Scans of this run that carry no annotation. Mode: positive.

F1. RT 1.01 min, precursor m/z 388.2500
# VS (over 50%)
133.086, 89.060
# S (15 to 50%)
177.112
# M (4 to 15%)
371.228, 162.936, 80.948

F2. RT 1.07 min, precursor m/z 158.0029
# VS (over 50%)
125.003
# S (15 to 50%)
146.961, 128.951, 106.992, 97.008, 55.935
# M (4 to 15%)
153.956, 135.945, 125.961, 90.948, 88.969, 78.997, 74.931

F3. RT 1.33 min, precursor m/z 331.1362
# VS (over 50%)
331.137
# M (4 to 15%)
309.069, 241.143, 149.851, 100.078, 80.948

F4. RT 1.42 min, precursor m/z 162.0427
# VS (over 50%)
139.982, 84.960
# S (15 to 50%)
162.043, 139.027, 121.016, 116.966
# M (4 to 15%)
138.986, 125.859, 120.981, 115.970, 102.971, 99.044, 80.945, 73.029

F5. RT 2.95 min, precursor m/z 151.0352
# VS (over 50%)
97.010, 88.004
# S (15 to 50%)
128.019, 115.964, 111.020, 100.024, 87.004
# M (4 to 15%)
146.030, 138.980, 133.975, 131.974, 118.035, 113.964, 109.076, 105.003, 89.060, 86.993, 78.999, 67.935

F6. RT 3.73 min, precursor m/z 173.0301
# VS (over 50%)
150.014, 149.941, 122.019
# S (15 to 50%)
148.977, 132.004, 131.930, 130.966, 90.903
# M (4 to 15%)
167.951, 149.961, 125.961, 113.023, 107.950, 99.003, 89.940, 84.960

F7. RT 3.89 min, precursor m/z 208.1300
# VS (over 50%)
84.960
# S (15 to 50%)
143.997, 125.986, 102.970
# M (4 to 15%)
208.133, 162.008, 149.060, 120.981

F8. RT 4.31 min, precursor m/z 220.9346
# VS (over 50%)
90.977
# M (4 to 15%)
125.971, 87.044, 59.050

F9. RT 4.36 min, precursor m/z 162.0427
# VS (over 50%)
139.982, 84.960
# S (15 to 50%)
162.043, 139.027, 121.016, 116.966
# M (4 to 15%)
143.997, 140.030, 138.986, 102.970, 80.945, 73.029

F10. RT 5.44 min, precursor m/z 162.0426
# VS (over 50%)
162.043, 139.027, 121.016
# M (4 to 15%)
122.084, 121.076

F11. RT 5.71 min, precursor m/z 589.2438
# VS (over 50%)
589.242
# M (4 to 15%)
485.228, 359.752, 304.309, 134.031, 130.851

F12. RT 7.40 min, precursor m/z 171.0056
# VS (over 50%)
150.014, 149.940, 122.019
# S (15 to 50%)
148.977, 132.004, 131.930
# M (4 to 15%)
167.951, 130.967, 125.961, 99.003, 90.903

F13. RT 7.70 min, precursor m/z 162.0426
# VS (over 50%)
139.982, 116.966, 84.960
# S (15 to 50%)
162.043, 140.031, 139.027, 121.017, 102.971
# M (4 to 15%)
138.986, 120.981, 115.970, 80.945, 73.029

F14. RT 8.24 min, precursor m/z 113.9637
# VS (over 50%)
71.029
# S (15 to 50%)
80.035
# M (4 to 15%)
96.081, 91.001, 90.948, 72.938, 72.081, 62.024

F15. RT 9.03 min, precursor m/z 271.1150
# VS (over 50%)
271.115
# S (15 to 50%)
230.142
# M (4 to 15%)
148.088, 124.087, 82.945, 80.948

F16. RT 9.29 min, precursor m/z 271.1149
# VS (over 50%)
271.115
# S (15 to 50%)
80.948
# M (4 to 15%)
231.127, 230.140, 124.087, 122.028, 82.945
# W (up to 4%)
211.876, 63.042, 57.071, 55.991

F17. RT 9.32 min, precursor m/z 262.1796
# VS (over 50%)
262.180
# S (15 to 50%)
80.948, 59.061, 58.066
# M (4 to 15%)
184.890

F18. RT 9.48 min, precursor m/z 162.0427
# VS (over 50%)
162.043, 139.027, 121.016
# M (4 to 15%)
122.084, 122.071, 98.000

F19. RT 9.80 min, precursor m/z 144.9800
# VS (over 50%)
121.966
# S (15 to 50%)
62.929
# M (4 to 15%)
103.956, 59.061

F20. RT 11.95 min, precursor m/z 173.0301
# VS (over 50%)
150.014, 149.940
# S (15 to 50%)
148.977, 131.930, 122.019, 90.903
# M (4 to 15%)
167.952, 149.962, 132.004, 130.966, 125.962, 107.951, 99.004, 89.940, 84.960

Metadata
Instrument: Q Exactive
Sample: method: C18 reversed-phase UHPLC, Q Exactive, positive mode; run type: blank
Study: EMP 500 Metabolomics
